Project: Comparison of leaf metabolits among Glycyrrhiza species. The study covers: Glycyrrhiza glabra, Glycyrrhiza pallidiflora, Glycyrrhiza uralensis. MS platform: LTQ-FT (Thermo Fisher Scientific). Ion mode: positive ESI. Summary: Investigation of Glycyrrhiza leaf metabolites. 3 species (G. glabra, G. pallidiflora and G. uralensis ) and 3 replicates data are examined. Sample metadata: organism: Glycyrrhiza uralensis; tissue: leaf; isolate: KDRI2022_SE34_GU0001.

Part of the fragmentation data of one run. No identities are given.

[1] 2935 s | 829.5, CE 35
465.3 : 542; 535.3 : 10000; 759.4 : 943

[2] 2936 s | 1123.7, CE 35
863.5 : 250; 994.6 : 773; 1037.7 : 391; 1065.6 : 10000; 1066.6 : 417; 1095.6 : 310; 1105.7 : 2323

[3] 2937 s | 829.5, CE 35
465.3 : 543; 535.3 : 10000; 759.4 : 900

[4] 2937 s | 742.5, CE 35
267.3 : 722; 285.1 : 799; 335.3 : 2225; 518.5 : 239; 527.6 : 460; 545.4 : 10000; 561.4 : 708; 562.4 : 828; 563.2 : 5508; 607.4 : 822; 639.8 : 225; 641.1 : 214; 643.6 : 238; 655.8 : 684; 657.4 : 250; 671.1 : 215; 692.6 : 238; 693.5 : 1172; 723.4 : 522; 724.6 : 838; 727.9 : 532

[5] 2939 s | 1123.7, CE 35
863.4 : 253; 994.6 : 740; 1037.6 : 411; 1065.6 : 10000; 1066.7 : 300; 1095.6 : 349; 1105.7 : 2429

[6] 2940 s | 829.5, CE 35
465.2 : 526; 535.3 : 10000; 759.4 : 965

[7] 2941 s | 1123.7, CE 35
863.4 : 236; 994.6 : 697; 1037.6 : 436; 1065.6 : 10000; 1066.7 : 370; 1095.7 : 323; 1105.6 : 2444

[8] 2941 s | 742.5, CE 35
267.4 : 389; 285.2 : 889; 335.3 : 1349; 526.3 : 279; 527.3 : 401; 545.4 : 10000; 561.5 : 435; 562.1 : 511; 563.1 : 4055; 607.4 : 472; 655.7 : 729; 684.4 : 330; 693.2 : 1548; 693.8 : 416; 706.4 : 208; 707.2 : 445; 723.7 : 395; 724.5 : 638

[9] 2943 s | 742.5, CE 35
267.3 : 387; 285.3 : 1440; 291.2 : 254; 335.4 : 1422; 527.4 : 776; 545.4 : 10000; 561.4 : 512; 562.8 : 3962; 563.4 : 2913; 607.3 : 738; 683.5 : 356; 684.4 : 360; 693.5 : 1189; 695.7 : 297; 707.2 : 564; 723.4 : 726; 724.4 : 485; 727.6 : 452

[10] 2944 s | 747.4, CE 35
425.3 : 552; 469.3 : 10000; 519.3 : 6670; 585.4 : 415; 703.5 : 1674

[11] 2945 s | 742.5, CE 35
266.9 : 459; 285.3 : 847; 335.3 : 1131; 527.5 : 710; 545.4 : 10000; 561.5 : 293; 562.6 : 1758; 563.2 : 4233; 607.3 : 764; 646.3 : 205; 655.0 : 524; 655.9 : 801; 666.4 : 266; 673.4 : 307; 693.3 : 445; 699.8 : 209; 723.8 : 458; 724.7 : 314; 728.0 : 205

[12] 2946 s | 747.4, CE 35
425.3 : 471; 469.2 : 10000; 519.3 : 5083; 585.5 : 295; 703.4 : 1619

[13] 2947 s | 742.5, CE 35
267.2 : 709; 285.1 : 1152; 317.3 : 287; 335.3 : 1301; 353.4 : 255; 485.4 : 394; 527.5 : 497; 545.3 : 10000; 562.1 : 1052; 563.1 : 5718; 607.3 : 775; 646.4 : 343; 655.5 : 650; 684.1 : 687; 693.2 : 1172; 694.3 : 322; 707.3 : 471; 724.0 : 533; 724.8 : 360

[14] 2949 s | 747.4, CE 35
425.3 : 467; 469.2 : 10000; 519.3 : 4536; 585.4 : 322; 703.4 : 1442

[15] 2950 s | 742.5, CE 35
267.2 : 274; 285.3 : 1514; 335.3 : 1060; 365.9 : 239; 470.4 : 205; 486.6 : 391; 527.4 : 1298; 545.3 : 10000; 562.3 : 1705; 563.2 : 5293; 607.2 : 746; 626.7 : 283; 640.5 : 229; 655.8 : 1193; 684.0 : 377; 686.4 : 217; 687.5 : 285; 693.4 : 1111; 695.7 : 226; 707.4 : 735; 722.6 : 407; 723.8 : 461; 724.6 : 1014

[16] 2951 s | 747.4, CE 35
425.3 : 436; 469.3 : 10000; 519.3 : 4622; 585.5 : 327; 703.4 : 1500

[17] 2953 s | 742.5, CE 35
267.2 : 729; 285.3 : 581; 335.2 : 759; 485.2 : 414; 517.4 : 413; 527.5 : 578; 545.3 : 10000; 561.6 : 686; 562.7 : 3816; 563.3 : 3877; 578.4 : 339; 582.1 : 343; 607.3 : 2255; 608.5 : 380; 615.5 : 468; 629.5 : 440; 645.4 : 509; 646.5 : 414; 655.9 : 2279; 661.2 : 354; 673.8 : 538; 683.6 : 911; 687.4 : 521; 693.3 : 4221; 707.2 : 544; 724.1 : 1500; 725.0 : 1359; 727.7 : 784

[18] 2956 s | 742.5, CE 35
267.2 : 544; 285.1 : 1252; 335.3 : 1304; 398.2 : 511; 469.6 : 533; 486.8 : 564; 498.4 : 567; 545.4 : 10000; 561.6 : 1071; 562.6 : 2225; 563.4 : 4478; 606.6 : 1393; 607.4 : 1683; 608.4 : 1087; 628.5 : 595; 644.5 : 958; 645.8 : 609; 655.7 : 4507; 656.5 : 677; 667.3 : 859; 679.8 : 1054; 684.1 : 1750; 687.0 : 511; 693.4 : 8779; 694.3 : 779; 722.9 : 519; 724.1 : 2607; 728.0 : 731

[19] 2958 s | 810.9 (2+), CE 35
308.2 : 325; 439.1 : 237; 456.3 : 304; 538.3 : 301; 666.0 : 2234; 666.9 : 294; 671.2 : 272; 679.8 : 4614; 680.5 : 4495; 722.6 : 2058; 727.4 : 348; 728.1 : 696; 736.4 : 10000; 737.0 : 7041; 780.4 : 231; 788.0 : 2600; 788.9 : 335; 792.8 : 454; 793.6 : 1379; 994.5 : 549; 995.5 : 312; 1065.5 : 1064; 1066.5 : 606; 1164.5 : 2460; 1165.6 : 1495; 1166.7 : 294; 1221.5 : 1108; 1222.5 : 761

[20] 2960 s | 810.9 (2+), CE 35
308.3 : 256; 456.3 : 203; 538.3 : 204; 666.1 : 1340; 679.8 : 2849; 680.4 : 2656; 722.6 : 1129; 727.7 : 391; 736.6 : 10000; 737.5 : 682; 788.1 : 1660; 793.2 : 911; 794.1 : 347; 801.6 : 303; 994.4 : 338; 1065.5 : 767; 1066.5 : 354; 1164.5 : 1741; 1165.6 : 955; 1166.7 : 219; 1221.6 : 730; 1222.6 : 419

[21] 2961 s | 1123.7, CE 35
863.5 : 271; 994.6 : 742; 1037.6 : 399; 1065.6 : 10000; 1066.6 : 316; 1095.6 : 351; 1105.6 : 2482

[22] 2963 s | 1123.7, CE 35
863.5 : 265; 994.6 : 762; 1037.6 : 379; 1065.6 : 10000; 1066.7 : 337; 1095.7 : 353; 1105.7 : 2363

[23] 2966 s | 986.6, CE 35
497.4 : 296; 569.4 : 844; 659.4 : 3782; 729.3 : 523; 731.4 : 10000; 825.5 : 1508; 901.6 : 263; 916.6 : 219; 917.5 : 231; 928.2 : 248; 967.9 : 522

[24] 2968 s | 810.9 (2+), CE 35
308.2 : 435; 439.2 : 403; 456.2 : 271; 538.3 : 289; 666.1 : 2651; 671.2 : 381; 680.1 : 9009; 680.9 : 1182; 722.7 : 2500; 727.7 : 787; 728.5 : 365; 736.3 : 10000; 737.0 : 9771; 780.4 : 359; 788.1 : 3308; 789.0 : 408; 793.2 : 1584; 794.1 : 580; 801.7 : 773; 994.4 : 580; 995.4 : 410; 1065.5 : 1372; 1066.5 : 748; 1164.5 : 2991; 1165.6 : 1761; 1166.6 : 368; 1221.6 : 1335; 1222.6 : 847

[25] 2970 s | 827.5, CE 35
315.2 : 249; 465.3 : 502; 533.3 : 7900; 535.3 : 10000; 665.4 : 243; 757.4 : 710

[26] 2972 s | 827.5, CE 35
315.3 : 212; 465.3 : 462; 533.3 : 7412; 535.3 : 10000; 665.5 : 252; 757.4 : 701

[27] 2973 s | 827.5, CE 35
315.2 : 283; 465.3 : 454; 533.3 : 7456; 535.3 : 10000; 536.2 : 224; 757.4 : 737

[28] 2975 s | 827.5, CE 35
315.3 : 223; 465.3 : 484; 533.3 : 6997; 535.3 : 10000; 665.4 : 219; 757.4 : 682

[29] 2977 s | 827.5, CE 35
315.2 : 305; 465.3 : 485; 533.3 : 6924; 535.3 : 10000; 536.4 : 208; 757.4 : 598

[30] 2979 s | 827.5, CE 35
465.3 : 462; 533.3 : 6826; 535.3 : 10000; 536.4 : 246; 665.5 : 204; 757.4 : 718

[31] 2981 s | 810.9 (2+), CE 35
308.3 : 268; 666.1 : 1355; 680.1 : 5049; 681.0 : 506; 722.6 : 1384; 727.6 : 391; 728.4 : 224; 736.6 : 10000; 737.5 : 727; 787.9 : 1036; 788.5 : 957; 793.3 : 612; 794.1 : 380; 801.6 : 376; 994.5 : 434; 995.4 : 228; 1065.5 : 785; 1066.5 : 356; 1164.5 : 1794; 1165.6 : 930; 1221.6 : 723; 1222.6 : 448

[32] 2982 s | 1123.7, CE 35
863.6 : 212; 994.6 : 789; 1037.7 : 454; 1065.6 : 10000; 1066.7 : 342; 1095.8 : 362; 1105.7 : 2373

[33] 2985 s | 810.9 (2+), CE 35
308.4 : 280; 439.2 : 331; 456.3 : 270; 666.0 : 1967; 666.9 : 307; 671.3 : 228; 680.1 : 8154; 681.0 : 629; 722.6 : 2012; 723.5 : 250; 727.7 : 659; 728.4 : 277; 736.4 : 10000; 737.0 : 7339; 787.9 : 1514; 788.5 : 1719; 793.3 : 1060; 793.9 : 494; 801.6 : 751; 994.5 : 646; 995.5 : 326; 1065.5 : 1075; 1066.6 : 581; 1164.6 : 2448; 1165.5 : 1289; 1166.5 : 487; 1221.6 : 1080; 1222.6 : 575

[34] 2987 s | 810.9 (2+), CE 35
308.3 : 436; 439.3 : 236; 456.2 : 324; 538.3 : 221; 666.1 : 2467; 671.2 : 254; 679.8 : 5688; 680.5 : 3708; 722.6 : 2391; 723.5 : 277; 727.7 : 989; 728.5 : 253; 736.3 : 10000; 737.0 : 7803; 788.1 : 3215; 789.0 : 247; 792.8 : 420; 793.6 : 1207; 801.7 : 545; 994.5 : 693; 995.4 : 267; 1065.5 : 1198; 1066.5 : 709; 1164.5 : 3127; 1165.6 : 1685; 1166.7 : 241; 1221.6 : 1338; 1222.6 : 721

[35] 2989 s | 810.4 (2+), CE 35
308.3 : 212; 666.1 : 1456; 671.4 : 214; 680.0 : 4900; 681.0 : 527; 722.7 : 1310; 727.7 : 463; 736.7 : 10000; 788.1 : 1849; 793.2 : 724; 794.0 : 259; 801.7 : 293; 994.5 : 358; 1065.4 : 863; 1066.5 : 370; 1164.5 : 1659; 1165.5 : 915; 1221.6 : 647; 1222.6 : 402

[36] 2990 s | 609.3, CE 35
195.1 : 717; 236.2 : 323; 365.3 : 693; 368.2 : 557; 397.2 : 4480; 436.3 : 611; 448.2 : 4697; 547.5 : 1221; 548.3 : 10000; 549.3 : 2207; 576.3 : 617; 577.3 : 1349; 580.4 : 298

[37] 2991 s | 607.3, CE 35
395.2 : 235; 547.3 : 10000; 548.3 : 1487; 575.3 : 602; 579.3 : 256

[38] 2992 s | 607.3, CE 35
547.3 : 10000; 548.3 : 1554; 575.3 : 584; 579.3 : 231

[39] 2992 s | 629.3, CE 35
481.3 : 298; 482.3 : 445; 543.3 : 207; 569.3 : 10000; 597.3 : 1120; 601.4 : 312

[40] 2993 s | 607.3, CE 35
547.3 : 10000; 548.3 : 1572; 575.3 : 554; 579.3 : 243

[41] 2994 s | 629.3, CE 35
481.3 : 528; 482.3 : 344; 543.3 : 204; 569.3 : 10000; 596.6 : 291; 597.3 : 1006; 601.3 : 294

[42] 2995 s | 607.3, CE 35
547.3 : 10000; 548.3 : 1510; 575.3 : 626; 579.3 : 234

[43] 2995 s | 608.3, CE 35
547.4 : 10000; 548.3 : 4956; 549.4 : 262; 575.3 : 578; 576.3 : 283; 579.3 : 251

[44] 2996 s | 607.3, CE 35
547.3 : 10000; 548.4 : 1335; 575.3 : 594; 579.3 : 223

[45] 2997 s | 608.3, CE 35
547.3 : 10000; 548.3 : 7578; 549.3 : 624; 575.3 : 645; 576.3 : 443; 579.3 : 312

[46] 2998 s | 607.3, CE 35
547.3 : 10000; 548.3 : 1553; 575.3 : 591; 579.3 : 229

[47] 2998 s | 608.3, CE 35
547.3 : 10000; 548.3 : 3958; 575.3 : 538; 576.3 : 262; 579.3 : 232

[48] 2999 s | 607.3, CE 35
547.3 : 10000; 548.3 : 1687; 575.3 : 565; 579.3 : 222

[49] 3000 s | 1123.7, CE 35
863.5 : 253; 994.6 : 689; 1037.6 : 388; 1065.6 : 10000; 1066.6 : 313; 1095.6 : 367; 1105.7 : 2559

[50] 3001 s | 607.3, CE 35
363.2 : 854; 395.2 : 10000; 396.3 : 951; 547.3 : 4102; 548.4 : 754; 575.3 : 679

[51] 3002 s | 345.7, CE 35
226.2 : 757; 238.0 : 1299; 238.9 : 341; 240.0 : 2568; 244.1 : 933; 245.2 : 866; 246.0 : 787; 248.8 : 449; 273.1 : 386; 276.3 : 373; 277.2 : 1277; 278.1 : 1238; 280.0 : 5630; 281.0 : 2445; 282.1 : 4568; 283.2 : 1613; 296.7 : 385; 302.3 : 1204; 303.0 : 1718; 304.0 : 7017; 310.8 : 498; 311.9 : 520; 317.0 : 2028; 318.0 : 10000; 327.3 : 702; 330.2 : 783; 334.0 : 555; 337.3 : 573
